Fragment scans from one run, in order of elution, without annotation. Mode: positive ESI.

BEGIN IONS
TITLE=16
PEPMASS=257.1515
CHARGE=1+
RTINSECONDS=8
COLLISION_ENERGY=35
90.092 2
212.062 2
212.095 100
212.137 1
212.174 1
END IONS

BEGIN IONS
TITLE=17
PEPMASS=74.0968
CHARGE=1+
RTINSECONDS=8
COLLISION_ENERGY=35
74.061 3
74.097 100
74.114 2
END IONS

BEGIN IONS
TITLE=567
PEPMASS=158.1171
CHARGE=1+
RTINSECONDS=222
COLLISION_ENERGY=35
95.086 2
158.117 100
END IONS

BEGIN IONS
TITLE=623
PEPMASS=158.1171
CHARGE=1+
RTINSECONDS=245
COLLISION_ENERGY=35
95.086 1
158.117 100
END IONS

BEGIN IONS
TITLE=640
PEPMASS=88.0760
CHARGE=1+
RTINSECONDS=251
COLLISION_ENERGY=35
50.983 11
58.071 11
70.066 51
72.081 100
END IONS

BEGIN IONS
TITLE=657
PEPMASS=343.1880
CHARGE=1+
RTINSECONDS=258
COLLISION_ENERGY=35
90.092 2
212.017 1
212.094 100
212.183 1
END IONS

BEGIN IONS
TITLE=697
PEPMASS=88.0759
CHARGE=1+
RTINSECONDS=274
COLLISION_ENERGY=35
70.066 21
88.076 100
END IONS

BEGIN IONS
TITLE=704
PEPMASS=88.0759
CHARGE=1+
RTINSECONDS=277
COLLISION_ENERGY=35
69.780 15
72.081 100
76.457 14
END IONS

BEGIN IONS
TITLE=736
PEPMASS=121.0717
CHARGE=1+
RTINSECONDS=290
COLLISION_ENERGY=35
61.040 100
END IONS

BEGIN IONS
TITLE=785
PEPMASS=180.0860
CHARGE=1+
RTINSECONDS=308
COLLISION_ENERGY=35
85.029 100
128.841 57
END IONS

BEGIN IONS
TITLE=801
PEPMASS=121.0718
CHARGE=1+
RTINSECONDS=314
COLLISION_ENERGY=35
51.894 44
58.725 46
60.669 48
62.044 100
63.044 47
64.222 45
70.265 47
109.795 49
115.678 51
END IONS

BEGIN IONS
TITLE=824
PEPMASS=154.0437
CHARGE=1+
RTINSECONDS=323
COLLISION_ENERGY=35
52.632 15
59.197 15
65.604 19
84.821 16
90.548 19
91.288 20
95.061 17
98.986 15
110.071 100
END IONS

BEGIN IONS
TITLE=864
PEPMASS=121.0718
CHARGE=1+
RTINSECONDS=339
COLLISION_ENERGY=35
50.786 77
52.954 87
63.602 99
82.224 98
101.861 100
END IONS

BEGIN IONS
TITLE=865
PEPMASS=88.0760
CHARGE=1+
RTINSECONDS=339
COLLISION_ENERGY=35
51.489 10
53.816 12
56.427 12
63.946 11
72.081 100
76.586 12
END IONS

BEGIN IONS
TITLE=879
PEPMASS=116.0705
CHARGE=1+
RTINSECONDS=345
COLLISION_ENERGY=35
70.066 100
116.071 46
END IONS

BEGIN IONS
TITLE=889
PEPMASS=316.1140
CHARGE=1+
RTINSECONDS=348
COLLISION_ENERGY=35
70.066 14
116.038 2
116.071 100
116.108 1
END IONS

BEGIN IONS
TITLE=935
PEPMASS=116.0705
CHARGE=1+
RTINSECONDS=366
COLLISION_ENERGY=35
70.066 100
116.071 46
END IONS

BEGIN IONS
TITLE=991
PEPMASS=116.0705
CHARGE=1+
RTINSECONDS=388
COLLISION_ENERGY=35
70.066 100
116.071 52
END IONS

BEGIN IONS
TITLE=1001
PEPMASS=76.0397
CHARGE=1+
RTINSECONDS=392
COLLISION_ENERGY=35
55.719 42
57.864 55
58.066 43
76.040 100
END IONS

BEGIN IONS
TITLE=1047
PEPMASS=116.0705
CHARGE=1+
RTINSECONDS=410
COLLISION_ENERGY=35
70.066 100
116.071 45
END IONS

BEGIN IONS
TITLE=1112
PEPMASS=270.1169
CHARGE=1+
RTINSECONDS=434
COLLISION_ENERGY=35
90.030 1
90.055 100
90.077 2
END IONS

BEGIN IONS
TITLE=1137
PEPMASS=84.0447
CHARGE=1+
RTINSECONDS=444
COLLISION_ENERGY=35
56.050 13
84.045 100
END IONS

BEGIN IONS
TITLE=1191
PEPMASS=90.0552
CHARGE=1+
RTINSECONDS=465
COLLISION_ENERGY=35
59.634 8
72.081 31
84.145 9
90.055 100
END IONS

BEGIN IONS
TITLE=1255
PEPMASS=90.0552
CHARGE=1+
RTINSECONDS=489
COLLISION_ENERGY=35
72.081 100
90.055 98
END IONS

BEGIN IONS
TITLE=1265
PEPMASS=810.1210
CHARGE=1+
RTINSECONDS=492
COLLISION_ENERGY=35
132.066 25
144.131 12
160.060 100
234.204 12
740.501 13
END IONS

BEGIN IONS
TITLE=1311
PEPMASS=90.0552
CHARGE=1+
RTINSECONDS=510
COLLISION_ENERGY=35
53.737 18
56.312 26
67.148 25
69.203 23
72.081 100
90.055 41
END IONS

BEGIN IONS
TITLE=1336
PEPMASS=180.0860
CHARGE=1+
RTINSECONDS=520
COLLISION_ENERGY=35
51.502 24
74.648 35
85.029 100
122.750 39
END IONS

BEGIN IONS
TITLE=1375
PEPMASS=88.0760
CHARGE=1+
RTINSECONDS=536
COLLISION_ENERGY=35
50.968 9
51.676 9
54.262 9
56.488 8
59.438 10
71.877 11
72.081 100
84.469 12
END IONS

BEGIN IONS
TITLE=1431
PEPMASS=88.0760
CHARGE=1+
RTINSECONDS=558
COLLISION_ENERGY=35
51.262 11
52.284 12
59.528 12
72.081 100
73.389 15
END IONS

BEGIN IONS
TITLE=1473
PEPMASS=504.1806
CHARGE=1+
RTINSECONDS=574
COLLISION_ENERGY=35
212.016 1
212.094 100
212.183 1
END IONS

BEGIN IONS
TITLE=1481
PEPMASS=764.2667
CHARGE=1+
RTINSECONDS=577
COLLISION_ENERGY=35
70.066 79
84.081 100
90.059 75
93.071 65
129.102 86
279.970 77
399.128 79
670.523 87
726.450 80
END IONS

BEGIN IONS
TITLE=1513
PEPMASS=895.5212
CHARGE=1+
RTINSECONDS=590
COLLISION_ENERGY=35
63.092 30
78.180 27
88.360 27
91.284 100
91.749 34
95.156 33
131.328 32
164.207 31
586.630 31
END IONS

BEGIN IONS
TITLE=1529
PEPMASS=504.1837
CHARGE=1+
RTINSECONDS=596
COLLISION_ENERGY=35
212.011 1
212.094 100
END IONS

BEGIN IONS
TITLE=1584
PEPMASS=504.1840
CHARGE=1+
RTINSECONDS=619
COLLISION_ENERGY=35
212.011 1
212.094 100
END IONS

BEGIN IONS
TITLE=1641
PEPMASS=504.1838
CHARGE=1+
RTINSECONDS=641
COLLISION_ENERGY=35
212.073 2
212.094 100
212.176 1
END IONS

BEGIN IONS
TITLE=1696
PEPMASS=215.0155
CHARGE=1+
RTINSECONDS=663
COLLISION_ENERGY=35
56.089 27
61.575 34
62.852 29
68.117 33
73.721 31
91.284 62
95.231 31
131.563 33
210.223 36
215.016 100
END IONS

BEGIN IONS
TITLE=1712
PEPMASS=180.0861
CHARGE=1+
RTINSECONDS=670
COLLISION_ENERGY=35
83.296 78
85.029 72
91.284 76
91.289 100
99.687 79
107.071 87
107.246 75
114.538 85
156.816 86
159.306 73
END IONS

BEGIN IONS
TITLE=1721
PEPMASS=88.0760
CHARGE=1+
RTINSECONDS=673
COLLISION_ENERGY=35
50.229 39
54.661 38
72.081 100
79.082 40
END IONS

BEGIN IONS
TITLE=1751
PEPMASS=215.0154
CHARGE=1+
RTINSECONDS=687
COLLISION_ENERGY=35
60.312 15
62.269 18
215.016 100
END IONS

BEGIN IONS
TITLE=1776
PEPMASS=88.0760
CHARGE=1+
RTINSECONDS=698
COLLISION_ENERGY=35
50.776 50
67.847 46
72.081 100
77.743 46
END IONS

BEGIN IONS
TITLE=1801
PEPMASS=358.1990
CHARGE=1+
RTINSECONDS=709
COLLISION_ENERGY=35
212.094 100
212.136 1
212.176 1
END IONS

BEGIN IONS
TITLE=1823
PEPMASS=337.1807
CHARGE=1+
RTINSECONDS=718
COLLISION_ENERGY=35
191.008 1
191.076 100
191.152 1
END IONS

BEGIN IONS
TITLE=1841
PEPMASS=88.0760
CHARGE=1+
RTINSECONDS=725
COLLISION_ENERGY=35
59.930 29
62.576 29
72.081 100
END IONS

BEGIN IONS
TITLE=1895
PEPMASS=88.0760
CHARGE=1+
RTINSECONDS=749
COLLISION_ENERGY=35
52.357 22
56.441 21
59.630 27
72.081 100
END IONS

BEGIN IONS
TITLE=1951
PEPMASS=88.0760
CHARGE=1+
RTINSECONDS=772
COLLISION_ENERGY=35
57.505 23
72.081 100
82.518 25
82.890 24
85.797 24
END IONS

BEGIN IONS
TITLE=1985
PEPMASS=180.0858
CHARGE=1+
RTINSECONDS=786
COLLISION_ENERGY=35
85.029 100
91.866 78
127.039 84
END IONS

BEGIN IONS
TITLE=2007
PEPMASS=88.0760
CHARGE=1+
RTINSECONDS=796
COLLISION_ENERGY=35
54.045 40
72.081 100
END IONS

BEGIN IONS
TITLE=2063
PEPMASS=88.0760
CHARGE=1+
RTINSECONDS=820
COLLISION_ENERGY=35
62.609 16
65.693 20
69.349 21
72.081 100
75.228 19
END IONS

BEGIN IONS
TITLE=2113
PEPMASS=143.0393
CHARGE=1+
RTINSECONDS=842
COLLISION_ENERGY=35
85.065 4
97.008 20
98.061 6
120.023 100
END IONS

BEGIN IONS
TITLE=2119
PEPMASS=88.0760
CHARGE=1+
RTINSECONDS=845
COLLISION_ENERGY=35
52.528 27
53.533 25
72.081 100
78.792 29
80.634 29
END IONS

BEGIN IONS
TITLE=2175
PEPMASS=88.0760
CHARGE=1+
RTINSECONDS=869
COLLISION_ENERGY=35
52.152 30
55.270 26
56.510 43
56.929 29
57.497 27
69.880 30
72.081 100
74.563 31
74.626 33
83.655 32
END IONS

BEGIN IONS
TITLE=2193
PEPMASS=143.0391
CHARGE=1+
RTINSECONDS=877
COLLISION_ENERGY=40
97.008 31
98.061 4
120.023 100
127.996 3
END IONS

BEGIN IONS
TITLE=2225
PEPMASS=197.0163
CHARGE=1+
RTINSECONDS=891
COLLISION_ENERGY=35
58.884 6
68.793 5
76.706 6
91.287 6
92.320 6
93.690 5
150.541 6
158.404 6
174.000 92
174.984 100
END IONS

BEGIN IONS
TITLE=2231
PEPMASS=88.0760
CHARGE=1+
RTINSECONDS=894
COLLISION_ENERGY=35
60.136 28
63.611 30
72.082 100
76.479 36
79.780 32
END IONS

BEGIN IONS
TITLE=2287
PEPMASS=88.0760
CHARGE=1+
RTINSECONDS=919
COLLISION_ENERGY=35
56.971 21
58.008 22
62.898 20
72.082 100
END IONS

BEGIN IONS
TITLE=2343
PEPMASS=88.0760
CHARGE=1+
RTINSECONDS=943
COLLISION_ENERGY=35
51.918 24
72.081 100
79.493 30
81.264 35
END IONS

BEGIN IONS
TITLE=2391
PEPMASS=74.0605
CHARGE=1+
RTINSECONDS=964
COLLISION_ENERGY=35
58.066 100
END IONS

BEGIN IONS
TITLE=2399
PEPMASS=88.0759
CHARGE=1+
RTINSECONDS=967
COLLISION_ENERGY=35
50.990 25
55.863 27
72.082 100
END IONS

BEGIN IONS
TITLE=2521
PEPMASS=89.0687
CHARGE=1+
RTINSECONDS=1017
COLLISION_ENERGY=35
53.126 20
53.385 19
72.081 100
74.936 23
80.917 23
84.152 20
END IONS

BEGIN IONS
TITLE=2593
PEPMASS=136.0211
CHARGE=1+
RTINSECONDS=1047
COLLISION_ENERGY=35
61.932 4
136.021 100
END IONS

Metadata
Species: Mus musculus
Mass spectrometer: Thermo Q Exactive Orbitrap
Genotype: Akita diabetic dam
Material: maternal serum
Time: embryonic day 12
Treatment: 13C-glucose infusion of dam for 3 hours
Health: diabetic pregnancy (hyperglycemic)
Sample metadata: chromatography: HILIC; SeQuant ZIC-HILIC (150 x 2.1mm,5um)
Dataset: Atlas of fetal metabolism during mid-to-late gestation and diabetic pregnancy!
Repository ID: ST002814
